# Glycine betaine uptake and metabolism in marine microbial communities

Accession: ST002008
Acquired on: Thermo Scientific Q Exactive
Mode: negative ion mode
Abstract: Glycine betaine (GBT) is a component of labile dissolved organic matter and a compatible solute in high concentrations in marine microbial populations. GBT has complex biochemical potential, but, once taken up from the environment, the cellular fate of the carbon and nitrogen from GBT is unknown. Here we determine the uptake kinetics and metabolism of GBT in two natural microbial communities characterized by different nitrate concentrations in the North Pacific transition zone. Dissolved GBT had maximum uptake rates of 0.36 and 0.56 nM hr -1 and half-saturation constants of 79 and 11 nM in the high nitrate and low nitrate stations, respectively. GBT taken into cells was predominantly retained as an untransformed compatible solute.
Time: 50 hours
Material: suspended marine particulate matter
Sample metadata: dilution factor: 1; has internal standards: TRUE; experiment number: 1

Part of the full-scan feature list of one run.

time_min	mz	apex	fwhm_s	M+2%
19.11	84.019	1.9e5	9	-
19.11	134.071	1.9e5	12	-
19.11	188.057	1.9e5	9	-
19.11	185.082	1.9e5	17	-
19.11	127.050	1.9e5	13	-
19.11	150.030	1.8e5	15	-
19.11	179.057	1.8e5	6	-
19.11	204.089	1.8e5	11	-
19.11	191.093	1.8e5	17	-
19.11	176.046	1.8e5	8	-
19.11	98.035	1.6e5	11	-
19.11	151.050	1.4e5	13	-
19.11	72.992	1.4e5	16	-
19.11	151.062	1.4e5	12	-
19.11	180.077	9.6e4	6	-
19.12	61.004	2.0e5	9	-
19.12	265.910	1.8e5	25	-
19.12	110.024	1.2e5	16	-
19.14	94.003	2.7e5	8	-
19.14	152.046	2.6e5	15	-
19.14	135.030	1.8e5	14	-
19.14	138.030	1.8e5	16	-
19.14	112.039	1.6e5	9	-
19.14	89.023	1.1e5	8	-
19.17	72.008	1.8e5	30	-
19.17	173.104	1.3e5	9	-
19.19	125.035	4.5e5	15	-
19.19	76.987	4.4e5	8	-
19.19	76.003	3.0e5	10	-
19.19	123.019	2.3e5	13	-
19.19	108.038	2.1e5	13	-
19.19	165.077	1.6e5	12	-
19.19	61.009	1.4e5	18	-
19.19	314.881	1.1e5	12	-
19.20	96.969	1.8e5	30	-
19.20	101.023	1.7e5	38	-
19.20	80.010	1.5e5	29	-
19.22	213.073	1.5e5	7	-
19.23	61.027	3.1e5	11	-
19.23	134.981	1.2e5	32	-
19.23	129.055	1.2e5	12	-
19.25	60.870	7.2e5	12	-
19.25	61.036	2.8e5	24	-
19.27	105.935	1.4e5	8	-
19.28	61.005	2.4e5	15	-
19.28	227.889	2.1e5	43	-
19.28	214.933	1.3e5	29	-
19.30	339.904	1.2e5	19	-
19.31	245.913	1.2e5	12	-
19.33	225.089	1.3e5	8	-
19.33	128.034	9.2e4	6	-
19.34	76.003	2.6e5	6	-
19.34	67.029	2.4e5	8	-
19.34	129.091	1.7e5	10	-
19.34	84.019	1.2e5	5	-
19.36	206.952	2.2e5	12	-
19.36	114.935	1.5e5	24	-
19.38	96.055	1.8e5	26	-
19.38	165.077	1.1e5	8	-
19.38	135.944	1.1e5	31	-
19.38	229.084	1.0e5	9	-
19.38	149.035	8.5e4	12	-
19.41	280.906	2.2e5	5	-
19.42	244.903	1.2e5	10	-
19.44	123.901	9.7e4	15	-
19.45	60.870	4.5e5	8	-
19.50	76.987	1.8e5	9	-
19.50	101.034	1.3e5	9	-
19.52	82.029	7.3e5	16	-
19.52	186.078	3.9e5	8	-
19.52	139.050	1.9e5	18	-
19.52	165.077	1.4e5	11	-
19.52	227.891	1.4e5	6	-
19.52	134.071	1.3e5	7	-
19.52	110.024	1.1e5	8	-
19.53	120.056	7.8e5	12	-
19.53	107.024	5.0e5	8	-
19.53	107.043	4.0e5	14	-
19.53	137.035	2.3e5	19	-
19.53	201.078	2.0e5	14	-
19.53	184.062	1.9e5	6	-
19.53	133.059	1.5e5	12	-
19.53	213.088	1.4e5	15	-
19.53	135.030	1.3e5	8	-
19.53	133.984	9.8e4	8	-
19.55	136.051	8.8e5	19	-
19.55	66.008	8.5e5	7	-
19.55	122.035	8.2e5	9	-
19.55	163.062	7.5e5	16	-
19.55	105.045	7.0e5	12	-
19.55	130.040	6.8e5	9	-
19.55	108.019	6.0e5	7	-
19.55	90.009	5.6e5	6	-
19.55	95.024	5.3e5	12	-
19.55	157.051	5.3e5	8	-
19.55	93.008	5.3e5	5	-
19.55	175.062	4.7e5	9	-
19.55	133.051	4.6e5	14	-
19.55	99.019	3.9e5	8	-
19.55	177.077	3.6e5	7	-
19.55	116.024	3.5e5	4	-
19.55	147.067	3.4e5	11	-
19.55	160.051	3.3e5	9	-
19.55	173.082	2.6e5	7	-
19.55	119.024	2.5e5	10	-
19.55	173.046	2.4e5	6	-
19.55	161.046	2.3e5	11	-
19.55	133.040	2.3e5	13	-
19.55	191.057	2.1e5	14	-
19.55	117.019	2.0e5	8	-
19.55	120.019	1.9e5	10	-
19.55	123.019	1.9e5	22	-
19.55	174.066	1.8e5	8	-
19.55	150.030	1.8e5	9	-
19.55	156.056	1.8e5	6	-
19.55	76.003	1.7e5	8	-
19.55	203.093	1.7e5	8	-
19.55	178.061	1.6e5	8	-
19.55	193.072	1.6e5	28	-
19.55	164.082	1.4e5	4	-
19.55	94.003	1.4e5	14	-
19.55	161.082	1.3e5	11	-
19.55	205.073	1.2e5	8	-
19.55	119.060	1.1e5	11	-
19.55	225.089	1.1e5	8	-
19.55	196.062	1.1e5	10	-
19.55	158.071	1.1e5	13	-
19.55	89.023	1.1e5	9	-
19.55	127.050	1.1e5	13	-
19.55	151.062	1.0e5	6	-
19.55	200.057	1.0e5	9	-
19.56	228.089	1.9e5	11	-
19.56	210.078	1.6e5	14	-
19.56	89.013	1.6e5	25	-
19.56	61.009	1.3e5	8	-
19.56	183.067	1.0e5	10	-
19.56	115.029	9.8e4	12	-
19.56	174.078	8.6e4	8	-
19.58	151.050	1.3e5	10	-
19.60	61.010	1.6e5	6	-
19.60	249.970	1.5e5	83	-
19.60	232.924	8.9e4	8	-
19.61	88.003	1.4e5	15	-
19.61	185.082	1.4e5	17	-
19.63	60.869	7.3e5	6	-
19.63	190.974	1.3e5	51	-
19.63	244.903	1.2e5	8	-
19.64	227.886	1.9e5	19	-
19.64	108.038	1.6e5	28	-
19.64	165.019	1.1e5	16	-
19.66	84.008	1.4e5	24	-
19.66	134.981	1.3e5	36	-
19.66	100.003	1.1e5	15	-
19.72	123.901	1.4e5	10	-
19.72	133.984	1.3e5	5	-
19.72	114.935	1.2e5	53	-
19.75	67.029	2.1e5	8	-
19.75	138.019	1.5e5	68	-
19.78	214.933	1.3e5	32	-
19.80	232.924	1.1e5	12	-
19.80	223.925	1.1e5	10	-
19.80	222.930	9.1e4	11	-
19.82	256.911	1.6e5	11	-
19.83	60.870	7.2e5	8	-
19.83	338.896	1.0e5	7	-
19.85	286.888	1.0e5	15	-
19.85	339.904	8.9e4	9	-
19.86	245.914	1.3e5	9	-
19.86	89.023	9.3e4	23	-
19.88	222.914	1.7e5	72	-
19.89	193.073	1.0e5	7	-
19.89	133.984	9.0e4	9	-
19.91	159.067	5.2e5	5	-
19.91	177.077	3.1e5	8	-
19.91	160.051	3.1e5	4	-
19.91	161.082	2.3e5	8	-
19.91	188.057	2.0e5	7	-
19.91	210.078	1.9e5	5	-
19.91	178.061	1.9e5	7	-
19.91	164.046	1.7e5	7	-
19.91	108.038	1.7e5	7	-
19.91	184.062	1.7e5	12	-
19.91	201.078	1.6e5	7	-
19.91	165.077	1.2e5	6	-
19.91	200.057	1.2e5	6	-
19.91	135.030	1.2e5	9	-
19.91	164.082	9.1e4	5	-
19.94	76.969	1.3e5	7	-
19.96	107.037	1.5e5	8	-
19.97	216.089	2.0e5	7	-
19.97	94.992	1.9e5	70	-
19.97	129.030	1.4e5	30	-
19.99	265.910	1.8e5	42	-
19.99	61.998	1.7e5	7	-
19.99	211.917	8.6e4	4	-
20.00	60.983	9.3e5	8	-
20.04	214.081	1.3e5	10	-
20.05	88.039	8.9e4	9	-
20.07	256.911	1.8e5	21	-
20.07	157.011	1.0e5	13	-
20.07	146.024	9.7e4	11	-
20.08	95.024	6.7e5	9	-
20.08	60.870	6.6e5	10	-
20.08	97.040	5.5e5	4	-
20.08	149.046	3.7e5	6	-
20.08	76.003	2.4e5	7	-
20.08	92.049	1.8e5	76	-
20.08	127.050	1.8e5	8	-
20.08	191.057	1.6e5	15	-
20.08	108.038	1.4e5	5	-
20.08	134.071	1.3e5	5	-
20.11	210.078	1.4e5	8	-
20.11	135.944	1.0e5	6	-
20.15	72.992	1.1e5	8	-
20.15	203.928	8.4e4	11	-
20.16	60.957	3.1e5	38	-
20.18	272.924	2.0e5	102	-
20.18	339.904	1.1e5	11	-
20.18	165.019	9.6e4	11	-
20.19	61.005	3.9e5	14	-
20.19	133.984	1.0e5	36	-
20.19	141.000	1.0e5	26	-
20.21	61.017	8.0e5	23	-
20.21	160.062	1.3e5	17	-
20.21	89.023	9.9e4	10	-
20.24	166.053	8.6e4	7	-
20.26	173.082	1.9e5	14	-
20.26	110.024	1.6e5	13	-
20.26	200.094	1.6e5	13	-
20.26	104.024	1.5e5	9	-
20.26	156.056	1.2e5	6	-
20.26	203.057	9.4e4	6	-
20.27	90.009	4.9e5	8	-
20.29	69.008	2.5e5	18	-
20.29	188.057	2.0e5	13	-
20.29	134.981	1.2e5	10	-
20.32	66.008	9.1e5	9	-
20.32	60.870	6.7e5	16	-
20.32	227.889	1.8e5	8	-
20.32	176.046	1.3e5	6	-
20.33	72.992	1.6e5	18	-
20.35	134.071	2.0e5	12	-
20.35	119.060	1.6e5	9	-
20.35	200.057	1.4e5	11	-
20.35	133.059	1.4e5	13	-
20.35	61.037	1.3e5	8	-
20.37	117.019	1.8e5	10	-
20.37	338.896	1.1e5	10	-
20.40	115.075	4.5e5	155	-
20.40	129.091	1.6e5	55	-
20.40	61.009	1.4e5	8	-
20.40	232.924	1.4e5	8	-
20.41	205.073	1.8e5	31	-
20.41	129.055	7.7e4	6	-
20.43	66.008	8.8e5	4	-
20.46	60.978	1.7e5	9	-
20.46	135.944	1.3e5	9	-
20.46	85.028	9.1e4	8	-
20.49	105.045	9.2e5	16	-
20.49	60.957	3.0e5	12	-
20.49	227.885	2.3e5	59	-
20.49	61.006	1.5e5	11	-
20.49	156.056	1.4e5	7	-
20.49	249.970	1.4e5	48	-
20.49	196.062	1.4e5	8	-
20.49	174.078	1.4e5	10	-
20.51	95.024	8.6e5	11	-
20.51	175.062	7.8e5	7	-
20.51	110.035	7.4e5	8	-
20.51	157.051	6.2e5	5	-
20.51	171.067	6.1e5	16	-
20.51	189.077	5.7e5	7	-
20.51	133.051	5.2e5	15	-
20.51	187.062	4.0e5	8	-
20.51	190.073	2.7e5	12	-
20.51	228.089	2.0e5	49	-
20.51	112.998	1.7e5	40	-
20.51	199.062	1.3e5	12	-
20.51	239.105	9.7e4	8	-
20.52	147.067	5.2e5	7	-
20.52	138.066	5.2e5	7	-
20.52	162.066	5.1e5	6	-
20.52	149.046	4.8e5	8	-
20.52	177.077	4.4e5	8	-
20.52	186.078	4.2e5	13	-
20.52	161.046	4.1e5	10	-
20.52	137.035	4.1e5	8	-
20.52	202.073	3.4e5	8	-
20.52	173.046	3.0e5	11	-
20.52	216.089	3.0e5	9	-
20.52	164.046	2.9e5	8	-
20.52	94.029	2.8e5	8	-
20.52	139.050	2.7e5	12	-
20.52	133.040	2.6e5	25	-
20.52	127.050	2.5e5	12	-
20.52	193.072	2.3e5	27	-
20.52	135.055	2.2e5	19	-
20.52	135.030	2.2e5	17	-
20.52	96.056	2.1e5	45	-
20.52	188.057	1.7e5	35	-
20.52	225.089	1.7e5	12	-
20.52	161.082	1.6e5	20	-
20.52	229.084	1.3e5	6	-
20.52	126.030	1.2e5	6	-
20.52	185.046	1.1e5	7	-
20.54	88.003	1.4e5	28	-
20.54	101.034	1.3e5	54	-
20.56	108.019	8.9e5	7	-
20.56	65.997	8.1e5	8	-
20.56	125.034	7.3e5	7	-
20.56	97.040	6.8e5	6	-
20.56	60.870	6.5e5	5	-
20.56	111.055	5.9e5	7	-
20.56	76.987	5.6e5	8	-
20.56	93.008	4.8e5	9	-
20.56	152.046	4.8e5	7	-
20.56	76.003	4.5e5	7	-
20.56	69.008	4.5e5	12	-
20.56	113.034	4.4e5	7	-
20.56	166.061	4.3e5	9	-
20.56	94.003	3.9e5	9	-
20.56	160.051	3.8e5	9	-
20.56	67.029	3.4e5	35	-
20.56	84.019	3.2e5	7	-
20.56	98.035	3.0e5	7	-
20.56	201.078	2.8e5	22	-
20.56	104.024	2.7e5	7	-
20.56	184.062	2.7e5	22	-
20.56	191.057	2.5e5	9	-
20.56	178.062	2.5e5	8	-
20.56	134.071	2.4e5	7	-
20.56	73.016	2.4e5	8	-
20.56	108.055	2.3e5	21	-
20.56	151.061	2.3e5	8	-
20.56	173.082	2.2e5	22	-
20.56	174.066	2.1e5	29	-
20.56	162.078	1.8e5	8	-
20.56	158.046	1.6e5	30	-
20.56	129.029	1.6e5	12	-
20.56	133.059	1.5e5	20	-
20.56	191.093	1.5e5	12	-
20.56	185.082	1.5e5	6	-
20.59	61.036	2.7e5	15	-
20.59	190.974	1.6e5	73	-
20.59	199.073	8.6e4	8	-
20.60	61.027	3.1e5	103	-
20.60	89.023	1.1e5	15	-
20.62	61.010	1.4e5	13	-
20.62	123.901	1.2e5	33	-
20.63	112.039	2.3e5	11	-
20.63	80.010	1.7e5	41	-
20.65	89.013	2.7e5	14	-
20.65	210.078	2.2e5	20	-
20.65	151.050	1.4e5	11	-
20.65	114.935	1.3e5	14	-
20.66	60.870	5.9e5	11	-
20.68	238.948	2.6e5	12	-
20.70	158.035	1.4e5	10	-
20.71	61.003	5.6e5	7	-
20.73	61.017	8.8e5	4	-
20.73	134.981	1.2e5	24	-
20.74	141.030	1.3e5	9	-
20.76	176.082	8.6e4	8	-
20.77	150.066	5.7e5	7	-
20.77	90.009	4.6e5	9	-
20.77	174.067	2.1e5	7	-
20.79	131.035	8.9e5	24	-
20.79	60.870	6.7e5	6	-
20.79	159.067	5.7e5	7	-
20.79	116.024	2.7e5	13	-
20.79	135.055	1.7e5	19	-
20.79	162.078	1.7e5	6	-
20.79	191.093	1.6e5	8	-
20.79	160.062	1.6e5	12	-
20.79	94.003	1.4e5	8	-
20.79	177.041	1.3e5	11	-
20.79	165.018	1.3e5	5	-
20.79	135.067	1.1e5	8	-
20.79	151.062	1.1e5	8	-
20.79	135.944	8.7e4	10	-
20.81	108.038	1.6e5	26	-
20.81	230.104	1.3e5	6	-
20.81	207.088	8.6e4	5	-
20.82	129.091	1.7e5	35	-
20.82	239.105	7.5e4	7	-
20.84	61.005	2.9e5	16	-
20.84	61.003	2.8e5	16	-
20.84	61.006	1.4e5	8	-
20.84	174.077	1.1e5	6	-
20.85	227.888	2.0e5	27	-
20.89	157.012	1.0e5	7	-
20.90	253.903	1.7e5	32	-
20.90	147.030	1.5e5	33	-
20.90	200.094	1.4e5	34	-
20.90	89.023	1.1e5	14	-
20.92	148.961	4.0e5	150	-
20.93	60.956	3.0e5	25	-
20.93	165.077	1.8e5	14	-
20.93	159.030	1.3e5	6	-
20.93	162.030	9.0e4	7	-
